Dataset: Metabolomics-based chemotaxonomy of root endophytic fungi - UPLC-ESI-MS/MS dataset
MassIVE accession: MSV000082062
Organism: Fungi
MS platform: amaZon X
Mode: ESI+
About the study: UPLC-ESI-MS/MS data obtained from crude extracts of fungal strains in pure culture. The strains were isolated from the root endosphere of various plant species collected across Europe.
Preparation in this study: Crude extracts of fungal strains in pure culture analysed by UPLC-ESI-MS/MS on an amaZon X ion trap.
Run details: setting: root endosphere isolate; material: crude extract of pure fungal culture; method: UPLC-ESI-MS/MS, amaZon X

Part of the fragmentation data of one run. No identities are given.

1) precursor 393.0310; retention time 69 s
strong (>30%): 269.1265 268.1438 148.9643
medium (5-30%): 377.2972 376.1488 375.2107 345.1484 334.2218 279.1623 251.1721

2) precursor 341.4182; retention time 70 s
strong (>30%): 325.0439 324.1357 323.1204 322.0911 306.1472 286.2230 266.2146 248.0530 243.8344 175.1696

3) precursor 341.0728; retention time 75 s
strong (>30%): 324.0946 323.0717 322.1261 321.0949 297.0767 210.9590 196.0803 136.9426
medium (5-30%): 248.2720 151.1212

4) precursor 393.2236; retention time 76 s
strong (>30%): 376.2616 269.1537 268.1173 267.1009 148.9466
medium (5-30%): 375.9972 374.0959 339.1468 279.1640 251.2109

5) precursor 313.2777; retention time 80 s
strong (>30%): 296.3055 296.0155 295.1744 294.9327 294.1348 281.0217 267.1133 239.1171 238.7457 109.1135

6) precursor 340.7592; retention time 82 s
strong (>30%): 323.0422 322.0529 321.0717 279.0683 265.0725 247.2028 238.9584 234.9909 219.2203 191.2110

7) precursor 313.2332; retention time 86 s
strong (>30%): 296.2044 295.1608 294.2748 268.0543 256.9936 253.0833 238.0847 212.1050 186.9282 172.1645

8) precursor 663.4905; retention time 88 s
strong (>30%): 607.2551 551.2357 495.2617
medium (5-30%): 645.0838 629.6470 608.2787 596.5882 552.3270 552.1154 496.3007

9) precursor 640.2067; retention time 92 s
strong (>30%): 624.0578 622.0512 606.6743 594.6166 527.1960 427.1540 310.1326 214.0787 196.1583
medium (5-30%): 458.9906

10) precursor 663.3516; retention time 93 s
strong (>30%): 607.3049 551.2544
medium (5-30%): 626.9574 608.2787 584.2828 582.2406 552.2253 496.2591 495.2213 473.6791

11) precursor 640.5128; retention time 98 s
strong (>30%): 620.8778 214.0850 196.1541
medium (5-30%): 636.5912 615.5844 613.3290 612.2523 558.8341 527.0970 508.0288

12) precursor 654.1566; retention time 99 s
strong (>30%): 637.3663 636.0779 618.0898 594.4312 445.2429 431.0567 320.2095 214.0217 210.1349 195.9764

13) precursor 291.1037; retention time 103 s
strong (>30%): 274.0390 273.0613 271.1221 195.0177 193.0211 123.0874
medium (5-30%): 248.9416 204.9222 203.0053 166.9523

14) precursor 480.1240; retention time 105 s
strong (>30%): 462.2192 444.1845
medium (5-30%): 463.2073 461.9236 461.1572 460.8588 435.8358 419.9150 419.1746 334.1850

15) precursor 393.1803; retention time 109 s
strong (>30%): 376.3597 322.1635 269.1399 268.1118 267.1750 149.0382
medium (5-30%): 375.2535 370.9334 335.2058 280.0857

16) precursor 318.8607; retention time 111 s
strong (>30%): 301.0352 211.0633
medium (5-30%): 302.0547 300.1627 299.1046 265.0515 247.0498 241.1326 211.9776 124.0130

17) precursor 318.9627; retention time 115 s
strong (>30%): 301.0446 211.0556
medium (5-30%): 299.1639 298.9975 283.0497 246.9903 234.9933 195.0843 140.0291 133.0195

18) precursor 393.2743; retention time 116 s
strong (>30%): 376.3284 269.1067 268.1121
medium (5-30%): 375.0127 371.4176 361.0547 335.1906 334.0638 267.1511 150.0362

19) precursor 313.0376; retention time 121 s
strong (>30%): 296.3674 281.0219 269.0575 267.1719 257.1001 239.1522 227.1131 225.9592 175.1158 135.0877

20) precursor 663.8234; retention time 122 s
strong (>30%): 607.2770 552.2603 551.2285
medium (5-30%): 609.2073 608.3472 607.5538 553.2856 551.5333 496.2372 495.1901

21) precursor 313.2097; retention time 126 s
strong (>30%): 296.2243 294.9966 293.8923 271.1373 267.2194 227.0199 123.0393
medium (5-30%): 296.3684 257.2048 137.1578

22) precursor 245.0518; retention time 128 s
strong (>30%): 226.0653 225.2042 217.1075 215.1169 209.1886 208.0531 201.1257 199.0561 186.0998 161.0943

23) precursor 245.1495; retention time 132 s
strong (>30%): 226.1676 225.9400 225.1363 217.2129 215.1463 209.0304 170.0854 145.0565 129.9219 120.0739

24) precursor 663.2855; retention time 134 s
strong (>30%): 608.2775 607.3189 552.2320 551.2462 495.2068
medium (5-30%): 644.3259 643.9625 549.2758 496.2028 419.0531

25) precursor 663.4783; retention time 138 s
strong (>30%): 608.3497 607.3224 552.2568 551.2896 496.2922
medium (5-30%): 644.4264 616.1196 615.8317 495.2021 334.0908

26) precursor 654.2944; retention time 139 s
strong (>30%): 635.0832 632.9843 626.0325 612.9993 607.0757 591.1427 441.0845 214.0656 210.1697 196.1194

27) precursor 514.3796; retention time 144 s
strong (>30%): 498.0917 497.2041 496.9178 496.1248 495.7722 488.2405 486.1594 472.9653 310.0321
medium (5-30%): 299.9644

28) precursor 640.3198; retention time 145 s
strong (>30%): 617.9600 604.3671 595.0954 593.8674 592.5030 580.6832 561.1837 488.2720 287.0535 196.1039

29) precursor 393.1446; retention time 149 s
strong (>30%): 268.1650 267.1058
medium (5-30%): 377.2434 375.1151 373.2276 335.1953 278.9266 269.1346 167.0088 148.9762

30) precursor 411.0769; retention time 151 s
strong (>30%): 393.1521 392.0533 388.6989 387.3039 379.1912 373.9126 350.9634 337.0842 203.1996 190.0708

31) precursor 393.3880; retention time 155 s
strong (>30%): 376.3612 375.1477 280.1572 269.1951 268.1541
medium (5-30%): 377.2421 376.0908 371.2806 335.2262 267.2173

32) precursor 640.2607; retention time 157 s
strong (>30%): 617.8677 602.0531 580.0350 569.7814 549.3032 533.1467 527.2198 526.7095 214.1406 196.0310

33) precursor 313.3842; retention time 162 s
strong (>30%): 297.1725 296.1574 295.0172 293.9695 290.2722 194.1413 173.0843
medium (5-30%): 307.2602 253.2243 107.0826

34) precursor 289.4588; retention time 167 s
strong (>30%): 271.0799 211.0216
medium (5-30%): 273.0514 271.9757 269.9510 253.0391 240.9935 229.0055 225.1334 222.1213

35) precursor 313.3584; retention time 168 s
strong (>30%): 297.1258 296.2595 295.0489 294.1719 110.1486
medium (5-30%): 265.9427 228.0881 186.1779 151.1426 131.9908

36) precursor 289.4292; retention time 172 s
strong (>30%): 271.0772 211.0426
medium (5-30%): 274.0551 271.9208 269.8713 253.1892 247.1491 241.0018 225.0197 212.0195

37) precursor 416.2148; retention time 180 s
strong (>30%): 245.0893
medium (5-30%): 398.2062 397.1257 387.1590 246.1140 228.0832 172.0969 154.0783
weak (<5%): 333.1157 227.0244

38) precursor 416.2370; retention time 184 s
strong (>30%): 398.1397 397.1521 387.1925 310.1789 245.1232 172.0989
medium (5-30%): 401.1494 397.3376 356.1739 228.0546

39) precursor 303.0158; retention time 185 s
strong (>30%): 285.0686 283.0530
medium (5-30%): 286.0632 284.1189 281.3032 280.7479 278.7835 267.0117 255.0768
weak (<5%): 243.1331

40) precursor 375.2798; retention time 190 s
strong (>30%): 243.0008
medium (5-30%): 358.9973 357.1039 356.0196 347.8031 312.9906 277.1531 251.0907 244.0588 228.9855

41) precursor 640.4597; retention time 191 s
strong (>30%): 624.0509 622.3099 622.1100 621.1077 603.0701 595.8293 527.2291 521.9593 214.1877 196.1077

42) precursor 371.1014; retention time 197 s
strong (>30%): 353.1803 351.1682 311.0829 281.1180 271.1397 258.7879 199.0637 181.0285
medium (5-30%): 347.7196 129.0291

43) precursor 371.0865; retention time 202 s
strong (>30%): 353.9470 353.2657 352.9937 352.0706 351.1730 327.1306 281.1743 199.0613 163.0681 129.0734

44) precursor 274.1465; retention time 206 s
strong (>30%): 256.0851 238.0715 214.0911
medium (5-30%): 257.0352 255.0020 237.0642 201.0218 196.1404
weak (<5%): 215.0920 192.9028

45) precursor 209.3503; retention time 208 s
strong (>30%): 191.2111 189.9920 189.0845 181.0104 177.1779 171.9909 132.1772
medium (5-30%): 191.0227 151.1146 103.0834

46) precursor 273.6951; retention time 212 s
strong (>30%): 256.0845 255.0964 214.1084 196.1143
medium (5-30%): 244.9859 238.1009 237.0548 209.0757 195.0556 171.9775

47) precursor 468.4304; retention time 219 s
strong (>30%): 449.0311 336.1128
medium (5-30%): 452.1820 451.2216 450.0542 425.9265 423.0106 411.1049 353.0868 337.1407

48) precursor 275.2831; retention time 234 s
strong (>30%): 243.0836 225.0734 200.0937 182.0703 165.0852 164.1005
medium (5-30%): 226.0681 208.0583 207.0585 141.1294

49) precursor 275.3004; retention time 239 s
strong (>30%): 243.0400 225.1199 216.1186 200.1271 182.1074
medium (5-30%): 255.0730 208.0081 165.0712 164.1134 137.0873

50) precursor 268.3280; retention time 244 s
strong (>30%): 155.1037 137.1375 119.1299 113.0790 109.1449
medium (5-30%): 239.0218 208.0837 156.1159 127.1157 100.9906

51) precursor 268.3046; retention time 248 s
strong (>30%): 155.0857 136.9996 119.0596
medium (5-30%): 250.9699 202.9281 192.9543 187.2092 163.0535 146.9907 113.1290

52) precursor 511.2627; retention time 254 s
strong (>30%): 494.9246 494.0959 493.1355 492.1361 475.0207 474.0891 469.1053 467.1381 453.2391 378.1809

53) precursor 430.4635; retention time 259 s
strong (>30%): 412.2762 398.2788 267.1328 234.1137
medium (5-30%): 399.2143 394.2509 235.2433 207.0427 195.0901 193.1032

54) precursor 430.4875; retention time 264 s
strong (>30%): 414.0900 413.1934 412.9384 412.1710 411.2562 398.2144 395.0520 386.2279 385.0081 267.0306

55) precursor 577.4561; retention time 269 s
strong (>30%): 558.8684 533.2613 515.2765 489.2339 383.1907 371.9786 339.1747 251.0848 239.0524 177.1206

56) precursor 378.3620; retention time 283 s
strong (>30%): 361.0825 360.0435 359.0846 323.1678 206.9948 206.0568
medium (5-30%): 360.2578 335.1431 324.1097 279.1764

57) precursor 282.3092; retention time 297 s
strong (>30%): 110.0593
medium (5-30%): 265.1125 264.0465 262.0955 247.1606 246.1428 223.0813 205.1876 165.1181 108.1339

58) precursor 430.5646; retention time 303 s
strong (>30%): 413.0483 412.0698
medium (5-30%): 414.0521
weak (<5%): 411.1414 394.1434 260.9959 241.9106

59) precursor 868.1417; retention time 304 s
strong (>30%): 851.3940 850.4949
medium (5-30%): 866.4349 851.6287 850.7885 723.3851 722.4197
weak (<5%): 720.3935 704.4034 414.3407

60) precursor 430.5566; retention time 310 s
strong (>30%): 413.0443 412.0420
medium (5-30%): 414.0746 411.1854 386.0198
weak (<5%): 401.2225 394.1109 387.1097 386.2688 368.1634

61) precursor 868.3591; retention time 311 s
strong (>30%): 866.4186 851.4566 850.4795
medium (5-30%): 852.4356 723.3929 722.3902 721.3860 720.3384 704.3590
weak (<5%): 412.3017

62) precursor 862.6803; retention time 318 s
strong (>30%): 844.3875 842.3779 825.0944 718.3429 717.3799 716.3240 714.3696 408.2037 406.2310 388.2312

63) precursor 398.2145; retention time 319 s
strong (>30%): 380.0786 362.0614 352.0680 197.9717
medium (5-30%): 381.0327 353.0483 336.0948 334.0769 244.9898 244.0137

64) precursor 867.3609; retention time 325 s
strong (>30%): 722.4222 721.3882 720.4452 412.3368
medium (5-30%): 850.4404 723.4015 414.3445 413.3266 394.3330
weak (<5%): 576.2955

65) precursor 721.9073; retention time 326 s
strong (>30%): 720.3840 576.3098 574.2903 414.3146 412.2790
medium (5-30%): 704.3860 577.3211 575.3018 413.2463 396.3571

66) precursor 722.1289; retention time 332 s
strong (>30%): 720.3683 576.3165 414.2794
medium (5-30%): 704.4427 577.3167 574.2948 415.3583 412.2673 398.3349 396.2707

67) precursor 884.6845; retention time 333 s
strong (>30%): 867.4406 866.4702 739.3688 738.3999 722.3596 704.4044 414.3224 396.3258
medium (5-30%): 705.4263 412.3206

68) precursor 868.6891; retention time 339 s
strong (>30%): 851.4308 850.4766 723.3923 722.3741
medium (5-30%): 866.4305 724.4503 415.3055 414.3407 398.2679 396.2776

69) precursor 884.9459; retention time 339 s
strong (>30%): 867.4435 866.4694 704.3802
medium (5-30%): 868.4474 852.4324 722.3690 705.3897 396.2790 384.3141 382.2869

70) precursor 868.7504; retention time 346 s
strong (>30%): 851.4443 850.4790 722.4142 380.3209
medium (5-30%): 866.4498 852.5103 724.4012 723.4205 414.3216 381.3331

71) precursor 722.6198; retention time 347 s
strong (>30%): 705.3411 704.3762 576.3437
medium (5-30%): 720.3760 706.3632 577.3434 560.3386 415.2320 414.3301 380.2905

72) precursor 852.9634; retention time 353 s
strong (>30%): 707.3675 706.4222
medium (5-30%): 708.3830 399.3462 398.3073
weak (<5%): 850.4434 561.3713 560.3715 380.2834 366.2930

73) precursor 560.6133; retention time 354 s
strong (>30%): 398.2966
medium (5-30%): 399.2950 381.3702 380.3004 366.2278
weak (<5%): 528.2864 400.3077 398.9865 382.2870 367.2318

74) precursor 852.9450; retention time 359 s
strong (>30%): 707.3868 706.4252
medium (5-30%): 708.3861 399.3470 398.3297
weak (<5%): 850.4481 749.4380 561.3484 560.3680 380.3428

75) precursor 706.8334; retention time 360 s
strong (>30%): 561.3341 560.3205 398.3130
medium (5-30%): 704.3870 562.3545 399.3187 380.3393
weak (<5%): 381.2663 367.2822 366.2677

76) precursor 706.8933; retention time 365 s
strong (>30%): 561.3793 560.3470 398.3253
medium (5-30%): 399.3784
weak (<5%): 562.3483 559.3364 454.2238 400.3058 380.3994 366.3097

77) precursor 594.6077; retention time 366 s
strong (>30%): 462.2358 426.2469
medium (5-30%): 463.2200 444.2340 427.2380
weak (<5%): 576.2051 558.1043 464.2052 445.2179 408.2191

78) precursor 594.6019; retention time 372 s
strong (>30%): 462.2399 426.2178
medium (5-30%): 577.1801 576.2325 464.2230 463.2230 445.3058 444.2218 427.1764 268.0589

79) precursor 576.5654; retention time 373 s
strong (>30%): 446.2467 444.2344
medium (5-30%): 558.2755 462.2585 445.2302 293.1464
weak (<5%): 560.2147 559.1622 557.2357 426.1857

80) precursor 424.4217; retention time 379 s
strong (>30%): 407.2084 406.2115 405.1869 293.1829 275.1952 268.0505
medium (5-30%): 408.2039 387.2031 294.0978 177.0995

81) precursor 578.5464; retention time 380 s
strong (>30%): 446.2411 293.2068
medium (5-30%): 562.2284 560.2385 559.2607 464.2770 448.2332 447.2819 445.1848 268.0692

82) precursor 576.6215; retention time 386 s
strong (>30%): 445.2055 444.2018 426.2170
medium (5-30%): 558.2240 446.2363 427.2455
weak (<5%): 559.1961 428.2160 408.1668 293.1354

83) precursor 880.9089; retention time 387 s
strong (>30%): 735.3672 734.3911
medium (5-30%): 834.4468 736.3668
weak (<5%): 878.6094 852.5065 706.4442 588.1909 398.3980 380.3577

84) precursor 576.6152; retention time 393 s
strong (>30%): 444.2402 426.2133
medium (5-30%): 560.2659 559.2158 558.2136 557.1956 446.2614 445.2428 428.2278 427.2314

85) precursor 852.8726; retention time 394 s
strong (>30%): 707.3828 706.4117
medium (5-30%): 708.3815 399.3021 398.2991
weak (<5%): 850.4818 561.3075 560.3745 400.3895 380.3228

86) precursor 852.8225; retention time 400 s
strong (>30%): 707.3842 706.3707
medium (5-30%): 850.4646 708.3453 399.3369 398.3357
weak (<5%): 834.2352 833.3452 560.2989 380.3491

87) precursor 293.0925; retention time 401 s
strong (>30%): 275.1450 273.1337
medium (5-30%): 274.1767 257.1847 255.1435 237.1273 177.1493 151.1215 147.1027 131.1218

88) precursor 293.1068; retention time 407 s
strong (>30%): 275.1395 273.1444 177.1076 151.1121
medium (5-30%): 274.1165 257.1472 239.1066 229.1879 161.0872 159.0800

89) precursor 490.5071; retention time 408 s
strong (>30%): 473.2332 472.2439
medium (5-30%): 474.2069 471.2451 455.2235 454.2284 429.1925 428.2667 293.2222 162.0516

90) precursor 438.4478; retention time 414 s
strong (>30%): 325.1429 171.0887
medium (5-30%): 421.2368 420.2298 419.2729 326.1599 312.1688 189.0856 155.0802 125.0787

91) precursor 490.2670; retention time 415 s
strong (>30%): 473.2296 472.2515
medium (5-30%): 474.2194 471.2785 470.3161 455.2159 454.2374 429.2590 428.2504 162.0639

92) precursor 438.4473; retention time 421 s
strong (>30%): 421.2362 420.1984 419.2435
medium (5-30%): 422.2410 403.2662 325.1455 312.2631 293.1838 189.0987 171.1226

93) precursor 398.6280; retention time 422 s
strong (>30%): 381.1888 380.2292 379.1495
medium (5-30%): 362.2515 361.1234 353.1423 337.1964 312.2193 286.1146 285.1088

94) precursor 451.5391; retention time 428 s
strong (>30%): 434.2260 433.2007 432.2583 325.1557 293.1891 234.1714
medium (5-30%): 435.2484 294.2238 235.2552 189.0943

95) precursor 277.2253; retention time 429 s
strong (>30%): 259.1622 257.1579 149.1461 135.1059 121.0969
medium (5-30%): 241.1497 147.1078 145.0866 131.0685 107.1373

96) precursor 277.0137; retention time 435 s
strong (>30%): 259.1751 257.1667 239.1242 159.1053 149.1384 135.1426
medium (5-30%): 241.1335 147.1348 145.1370 121.1478

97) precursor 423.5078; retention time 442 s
strong (>30%): 406.2449 405.2216 404.2179 295.2059 277.2144
medium (5-30%): 407.2989 386.2422 364.0812 335.1777 312.2647

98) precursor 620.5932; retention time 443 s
strong (>30%): 603.2196 602.2805 601.2123 448.1990 292.1108
medium (5-30%): 604.1584 449.2941 351.1185 350.0549 337.2263

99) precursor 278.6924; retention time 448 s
strong (>30%): 261.1758 243.1832
medium (5-30%): 165.1018 161.1507 149.1323 147.1697 135.1729 123.1573 121.1624 109.1431

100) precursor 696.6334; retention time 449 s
strong (>30%): 679.2300 678.2606 660.3083
medium (5-30%): 677.3146 676.3335 661.2712 367.1300 365.1100 351.1359 349.1062
